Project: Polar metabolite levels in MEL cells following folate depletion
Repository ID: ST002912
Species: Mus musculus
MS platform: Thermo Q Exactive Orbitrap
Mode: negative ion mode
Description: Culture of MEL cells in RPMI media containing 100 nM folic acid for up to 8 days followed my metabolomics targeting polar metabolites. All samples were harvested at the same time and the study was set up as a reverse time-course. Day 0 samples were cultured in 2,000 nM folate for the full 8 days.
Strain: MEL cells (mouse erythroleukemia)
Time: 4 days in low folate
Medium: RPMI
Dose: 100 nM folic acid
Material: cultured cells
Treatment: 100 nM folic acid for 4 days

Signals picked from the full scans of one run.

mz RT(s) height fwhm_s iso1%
894.706 1130 4.9e4 10 -
258.910 1130 4.6e4 9 -
472.851 1130 4.4e4 9 -
139.052 1130 4.1e4 166 -
130.088 1132 2.1e5 185 -
168.082 1132 6.3e4 19 -
96.978 1133 1.7e5 45 -
188.872 1133 6.5e4 6 -
101.025 1135 3.1e5 32 -
296.918 1135 9.9e4 10 -
138.020 1135 9.0e4 135 -
332.902 1136 1.7e5 17 -
311.892 1136 1.5e5 13 -
310.878 1136 1.5e5 14 -
416.843 1136 1.4e5 9 -
100.981 1136 1.2e5 6 -
262.908 1137 1.3e5 14 -
450.843 1137 1.3e5 13 -
355.874 1137 1.1e5 11 -
232.925 1137 9.5e4 9 -
101.013 1137 9.0e4 13 -
100.992 1137 8.9e4 9 -
273.926 1137 8.5e4 9 -
452.854 1139 2.1e5 36 -
328.880 1139 1.4e5 16 -
100.952 1139 1.3e5 38 -
150.963 1139 1.2e5 11 -
940.694 1139 8.0e4 11 -
82.975 1140 4.8e5 10 -
485.855 1140 1.7e5 24 -
692.787 1140 1.6e5 24 -
286.891 1140 1.6e5 27 -
162.968 1140 1.5e5 13 -
578.815 1140 1.5e5 6 -
101.989 1142 5.2e5 41 -
129.020 1142 4.4e5 37 -
372.895 1142 4.0e5 41 -
984.180 1142 2.9e5 18 -
244.964 1142 1.8e5 17 -
294.918 1142 1.7e5 11 -
136.041 1142 1.6e5 13 -
384.877 1142 1.6e5 14 -
228.942 1143 4.6e5 36 -
386.882 1143 3.3e5 34 -
478.859 1143 2.8e5 23 -
122.974 1143 2.3e5 38 -
439.864 1143 2.1e5 27 -
123.005 1143 1.4e5 11 -
189.011 1143 1.2e5 17 -
100.219 1143 1.2e5 28 -
100.982 1145 3.2e5 44 -
527.331 1145 3.1e5 20 72
188.928 1145 3.0e5 18 -
803.409 1145 2.7e5 17 -
838.732 1145 2.7e5 24 -
419.868 1145 2.7e5 11 -
291.896 1145 2.1e5 37 -
253.928 1145 1.9e5 23 -
909.374 1145 1.9e5 28 -
188.956 1145 1.8e5 24 -
188.852 1145 1.8e5 34 -
228.816 1145 1.5e5 33 -
655.793 1145 1.5e5 9 -
103.412 1145 1.4e5 27 -
373.887 1145 1.4e5 13 -
166.950 1145 1.1e5 17 -
294.736 1145 9.5e4 21 -
182.989 1146 5.2e5 36 -
335.399 1146 4.9e5 24 -
789.745 1146 4.0e5 24 -
356.905 1146 3.6e5 27 -
294.921 1146 3.5e5 23 -
860.722 1146 3.2e5 17 -
768.088 1146 2.9e5 16 -
124.002 1146 2.5e5 26 -
567.832 1146 2.4e5 24 -
719.434 1146 2.3e5 23 -
558.819 1146 2.2e5 21 -
293.920 1146 2.2e5 28 -
344.879 1146 2.1e5 34 -
420.866 1146 2.0e5 16 -
951.695 1146 2.0e5 18 -
314.919 1146 1.8e5 21 -
600.818 1146 1.8e5 16 -
966.353 1146 1.8e5 24 -
779.765 1146 1.7e5 20 -
362.892 1146 1.5e5 28 -
966.686 1146 1.4e5 10 -
122.975 1146 1.1e5 33 -
250.940 1146 9.1e4 13 -
228.920 1147 5.1e5 17 -
898.211 1147 4.8e5 13 68
122.964 1147 4.7e5 34 -
697.110 1147 3.9e5 14 -
838.398 1147 3.7e5 16 -
588.838 1147 3.6e5 14 -
760.759 1147 3.2e5 16 -
163.964 1147 3.1e5 37 -
134.973 1147 3.0e5 31 -
334.881 1147 3.0e5 28 -
979.348 1147 3.0e5 26 -
505.836 1147 2.9e5 16 -
759.767 1147 2.8e5 14 -
438.867 1147 2.6e5 27 -
256.927 1147 2.6e5 26 -
944.362 1147 2.5e5 14 -
211.953 1147 2.4e5 30 -
354.893 1147 2.3e5 14 -
73.978 1147 2.1e5 21 -
141.982 1147 2.1e5 24 -
601.807 1147 1.8e5 16 -
122.922 1147 1.8e5 36 -
246.899 1147 1.7e5 28 -
661.786 1147 1.7e5 14 -
707.775 1147 1.6e5 20 -
352.864 1147 1.5e5 18 -
82.087 1147 1.5e5 21 -
85.752 1147 1.5e5 20 -
591.804 1147 1.5e5 16 -
228.839 1147 1.4e5 30 -
184.964 1147 1.4e5 26 -
93.860 1147 7.7e4 14 -
522.865 1149 4.0e5 26 -
91.640 1149 3.7e5 23 -
896.042 1149 3.5e5 20 -
333.900 1149 3.4e5 33 -
825.398 1149 3.1e5 14 -
378.888 1149 3.0e5 30 -
91.638 1149 3.0e5 23 -
790.077 1149 2.7e5 17 -
909.040 1149 2.5e5 31 -
122.962 1149 2.5e5 27 -
156.955 1149 2.4e5 20 -
873.718 1149 2.4e5 26 -
590.817 1149 2.4e5 24 -
123.013 1149 2.2e5 23 -
620.816 1149 2.0e5 23 -
303.910 1149 1.9e5 21 -
294.882 1149 1.9e5 17 -
103.414 1149 1.8e5 16 -
440.831 1149 1.7e5 20 -
874.053 1149 1.7e5 21 -
229.047 1149 1.7e5 24 -
85.751 1149 1.5e5 18 -
387.880 1149 1.3e5 11 -
91.745 1149 1.1e5 27 -
278.929 1149 8.6e4 27 -
931.197 1150 4.7e5 11 140
102.990 1150 4.3e5 43 -
683.780 1150 4.1e5 14 71
803.075 1150 3.8e5 18 -
99.007 1150 3.8e5 26 -
860.388 1150 3.7e5 16 -
388.889 1150 3.6e5 20 -
817.404 1150 2.7e5 7 -
754.757 1150 2.4e5 20 -
664.784 1150 2.4e5 18 -
364.875 1150 2.3e5 31 -
313.918 1150 2.3e5 17 -
706.785 1150 2.3e5 23 -
99.009 1150 2.3e5 80 -
726.781 1150 2.2e5 24 -
369.388 1150 2.1e5 16 -
454.353 1150 2.1e5 24 -
70.313 1150 1.7e5 24 -
76.199 1150 1.5e5 24 -
399.885 1150 1.4e5 16 -
980.018 1150 1.2e5 11 -
767.754 1152 4.6e5 16 -
165.974 1152 4.1e5 23 -
315.402 1152 3.6e5 11 42
489.855 1152 3.1e5 13 -
366.886 1152 2.6e5 23 -
79.865 1152 2.6e5 20 -
183.984 1152 2.5e5 20 -
202.953 1152 2.5e5 23 -
187.956 1152 2.3e5 33 -
399.872 1152 2.0e5 10 -
402.886 1152 1.9e5 27 -
261.918 1152 1.7e5 13 -
76.200 1152 1.6e5 26 -
979.682 1152 1.6e5 30 -
70.312 1152 1.6e5 23 -
412.887 1152 1.5e5 33 -
331.895 1152 1.5e5 20 -
940.696 1152 1.5e5 14 -
87.974 1152 1.4e5 14 -
82.086 1152 1.3e5 24 -
972.692 1152 1.2e5 13 -
717.769 1152 1.2e5 10 -
87.973 1152 1.1e5 17 -
120.973 1153 4.9e5 171 -
845.231 1153 4.5e5 26 87
732.430 1153 4.4e5 9 -
449.862 1153 4.2e5 23 -
895.709 1153 3.6e5 14 -
673.800 1153 3.3e5 9 -
538.821 1153 3.1e5 17 -
951.196 1153 2.9e5 20 -
732.765 1153 2.9e5 10 -
355.903 1153 2.7e5 27 -
626.132 1153 2.4e5 16 -
95.980 1153 2.1e5 62 -
79.864 1153 1.9e5 24 -
919.704 1153 1.8e5 9 -
611.803 1153 1.7e5 14 -
417.859 1153 1.6e5 26 -
142.983 1153 1.5e5 19 -
73.977 1153 1.5e5 27 -
392.856 1153 1.1e5 23 -
83.726 1153 1.0e5 24 -
228.923 1154 4.1e5 18 -
164.965 1154 3.4e5 31 -
294.891 1154 3.1e5 23 -
190.955 1154 2.9e5 24 -
180.927 1154 2.6e5 26 -
931.029 1154 2.3e5 27 -
296.920 1154 1.8e5 11 -
383.890 1154 1.8e5 24 -
189.009 1154 1.7e5 37 -
123.004 1154 1.6e5 37 -
555.828 1154 1.6e5 18 -
100.982 1156 3.2e5 37 -
186.973 1156 2.1e5 21 -
644.788 1156 1.6e5 18 -
359.893 1156 1.6e5 28 -
205.966 1156 1.5e5 21 -
472.850 1156 1.5e5 11 -
229.024 1156 1.3e5 34 -
904.205 1156 1.1e5 10 -
73.728 1156 9.4e4 31 -
188.949 1157 5.1e5 17 -
720.770 1157 1.8e5 18 -
188.855 1157 1.8e5 24 -
228.819 1157 1.4e5 24 -
188.872 1157 1.2e5 11 -
122.932 1157 1.0e5 20 -
232.925 1157 9.8e4 19 -
909.711 1159 2.1e5 26 -
346.889 1159 1.2e5 37 -
450.843 1160 1.6e5 10 -
420.866 1160 1.4e5 6 -
100.959 1160 9.7e4 17 -
400.602 1160 8.5e4 11 -
271.946 1160 7.8e4 9 -
503.825 1164 7.3e4 7 -
100.992 1164 6.7e4 9 -
266.930 1166 4.9e5 49 -
306.922 1166 3.2e5 26 -
262.908 1166 1.3e5 29 -
794.734 1166 1.1e5 6 -
129.056 1166 1.0e5 7 -
160.965 1166 7.4e4 23 -
122.964 1167 2.2e5 7 -
101.981 1167 1.4e5 20 -
830.056 1167 9.7e4 9 -
808.064 1167 8.5e4 7 -
799.732 1169 1.8e5 7 -
332.902 1169 1.5e5 24 -
852.717 1169 1.0e5 10 -
194.953 1169 7.2e4 17 -
100.959 1169 6.3e4 12 -
673.771 1170 2.4e5 9 -
693.767 1170 2.3e5 9 -
134.986 1170 2.2e5 29 -
640.783 1170 2.1e5 12 -
726.753 1170 1.7e5 10 -
587.800 1170 1.6e5 13 -
567.804 1170 1.4e5 14 -
779.736 1170 1.2e5 10 -
843.388 1170 1.1e5 10 -
409.358 1170 1.1e5 7 -
356.375 1170 7.1e4 12 -
101.020 1170 5.1e4 12 -
113.000 1170 4.7e4 13 -
140.966 1170 4.0e4 15 -
96.985 1170 3.8e4 17 -
628.774 1172 4.8e5 10 -
562.801 1172 3.3e5 12 -
840.707 1172 2.6e5 10 -
620.787 1172 2.4e5 10 -
342.884 1172 1.8e5 13 -
95.980 1172 1.7e5 17 -
946.672 1172 1.6e5 7 -
524.807 1172 5.0e4 7 -
146.966 1172 2.5e4 7 -
94.993 1173 5.3e5 14 -
734.740 1173 2.5e5 10 -
701.754 1173 1.1e5 7 -
648.770 1173 1.1e5 6 -
500.826 1173 1.1e5 9 -
754.738 1173 9.4e4 6 -
681.758 1173 9.3e4 6 -
668.767 1173 9.2e4 9 -
101.013 1173 6.8e4 9 -
126.056 1173 4.4e4 15 -
359.872 1173 4.2e4 7 -
154.960 1173 3.6e4 20 -
363.861 1175 2.7e5 9 -
111.009 1175 2.7e5 42 -
284.899 1175 2.6e5 12 -
644.748 1175 2.2e5 7 -
578.775 1175 1.9e5 7 -
856.681 1175 1.6e5 7 -
383.857 1175 1.4e5 9 -
750.716 1175 1.4e5 7 -
100.990 1175 1.3e5 20 -
388.869 1175 9.5e4 9 -
656.757 1175 9.0e4 6 -
689.745 1175 7.9e4 6 -
198.955 1175 5.5e4 22 -
178.976 1175 5.4e4 19 -
392.882 1175 5.3e4 12 -
99.020 1175 4.7e4 13 -
454.840 1175 4.0e4 7 -
538.781 1176 3.3e5 9 -
424.830 1176 2.2e5 7 28
286.917 1176 1.2e5 10 -
326.910 1176 9.5e4 10 -
293.900 1176 8.8e4 9 -
516.800 1176 8.6e4 7 -
322.897 1176 7.4e4 9 -
156.909 1176 6.5e4 28 -
253.907 1176 6.4e4 10 -
309.874 1176 4.4e4 10 -
494.833 1176 3.6e4 6 -
152.036 1176 3.1e4 10 -
472.810 1177 4.5e5 7 -
288.896 1177 2.2e5 12 -
220.945 1177 1.9e5 10 -
660.722 1177 1.7e5 6 -
187.935 1177 1.4e5 12 -
222.924 1177 1.4e5 15 -
371.848 1177 1.3e5 7 -
594.749 1177 1.2e5 7 -
766.689 1177 8.4e4 6 -
782.664 1177 8.3e4 6 -
474.808 1177 5.9e4 7 -
265.148 1177 4.4e4 13 -
266.914 1177 3.9e4 6 -
157.087 1177 3.8e4 13 -
118.918 1177 2.9e4 17 -
163.062 1177 2.8e4 7 -
178.935 1179 5.0e5 13 -
488.784 1179 3.2e5 9 -
554.757 1179 2.4e5 7 -
282.904 1179 1.4e5 12 -
440.804 1179 1.2e5 7 -
676.698 1179 1.1e5 6 -
166.055 1179 1.1e5 41 -
532.773 1179 1.0e5 7 -
490.782 1179 9.4e4 6 -
302.891 1179 8.5e4 30 -
379.835 1179 6.5e4 6 -
388.854 1179 5.3e4 7 -
572.729 1179 5.1e4 6 -
348.876 1179 5.0e4 10 -
404.842 1179 4.8e4 10 -
87.045 1179 4.2e4 26 -
308.883 1179 3.8e4 7 -
184.930 1180 3.0e5 16 -
504.758 1180 2.7e5 7 -
216.932 1180 2.2e5 13 -
161.958 1180 2.1e5 19 -
570.731 1180 2.1e5 7 -
548.747 1180 1.2e5 9 -
238.890 1180 9.4e4 15 -
202.941 1180 8.0e4 19 -
610.725 1180 7.6e4 6 -
306.869 1180 7.0e4 13 -
364.850 1180 6.4e4 12 -
456.778 1180 6.2e4 25 -
506.755 1180 5.9e4 9 -
269.881 1180 5.2e4 15 -
626.698 1180 4.6e4 7 -
144.067 1180 3.2e4 15 -
304.870 1182 3.9e5 12 -
520.732 1182 1.8e5 10 -
586.705 1182 1.8e5 10 -
244.932 1182 1.2e5 18 -
140.946 1182 1.1e5 18 -
426.810 1182 1.1e5 9 -
158.951 1182 8.1e4 16 -
686.664 1182 6.8e4 6 -
406.825 1182 3.5e4 6 -
112.963 1182 3.5e4 12 -
602.678 1183 2.2e5 9 -
466.763 1183 1.7e5 9 -
404.827 1183 1.6e5 13 -
564.723 1183 1.5e5 10 -
180.953 1183 1.5e5 19 -
220.897 1183 8.4e4 12 -
642.672 1183 6.1e4 7 -
198.963 1183 5.9e4 22 -
324.858 1183 5.8e4 10 -
566.720 1183 5.1e4 9 -
846.560 1183 4.8e4 6 -
420.816 1183 3.7e4 12 -
145.051 1183 3.0e4 7 -
442.784 1185 2.1e5 12 -
